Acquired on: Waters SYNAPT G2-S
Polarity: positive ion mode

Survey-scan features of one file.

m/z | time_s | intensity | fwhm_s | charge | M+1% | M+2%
527.248 | 783 | 3.5e2 | 37 | - | - | -
255.219 | 784 | 3.4e3 | 4 | 2 | 31 | -
122.072 | 784 | 9.2e2 | 3 | - | - | -
150.113 | 784 | 8.2e2 | 6 | - | - | -
356.282 | 784 | 7.5e2 | 4 | - | - | -
163.099 | 784 | 4.1e2 | 6 | - | - | -
194.118 | 785 | 6.1e2 | 8 | - | - | -
166.098 | 785 | 5.4e2 | 6 | - | - | -
230.141 | 785 | 5.3e2 | 7 | - | - | -
130.967 | 785 | 5.0e2 | 4 | - | - | -
139.988 | 786 | 7.4e3 | 3 | - | - | -
113.964 | 786 | 7.4e3 | 5 | - | - | -
141.959 | 786 | 7.2e3 | 4 | - | - | -
360.848 | 786 | 5.3e3 | 3 | - | - | -
125.987 | 786 | 5.2e3 | 4 | - | - | -
100.957 | 786 | 3.6e3 | 3 | - | - | -
234.886 | 786 | 3.4e3 | 3 | - | - | -
160.965 | 786 | 3.2e3 | 5 | - | - | -
198.940 | 786 | 2.9e3 | 3 | - | - | -
290.923 | 786 | 2.5e3 | 3 | - | - | -
141.984 | 786 | 2.4e3 | 3 | - | - | -
244.917 | 786 | 2.1e3 | 4 | - | - | -
103.956 | 786 | 1.2e3 | 5 | - | - | -
143.960 | 786 | 1.2e3 | 3 | - | - | -
124.965 | 786 | 1.2e3 | 4 | - | - | -
138.960 | 786 | 7.1e2 | 4 | - | - | -
105.955 | 786 | 6.8e2 | 6 | - | - | -
144.982 | 786 | 6.4e2 | 4 | - | - | -
144.993 | 787 | 3.1e3 | 16 | - | - | -
1097.898 | 790 | 5.9e3 | 6 | - | - | -
982.066 | 790 | 2.3e3 | 7 | - | - | -
1098.073 | 790 | 2.0e3 | 7 | - | - | -
1039.418 | 790 | 1.7e3 | 7 | - | - | -
1040.461 | 792 | 7.8e3 | 5 | - | - | -
1101.486 | 792 | 7.6e3 | 6 | - | - | -
985.385 | 792 | 7.5e3 | 5 | - | - | -
1166.268 | 792 | 7.4e3 | 5 | - | - | -
1101.311 | 792 | 7.4e3 | 5 | - | - | -
1100.717 | 792 | 7.4e3 | 5 | 1 | 92 | -
1101.430 | 792 | 7.3e3 | 6 | - | - | -
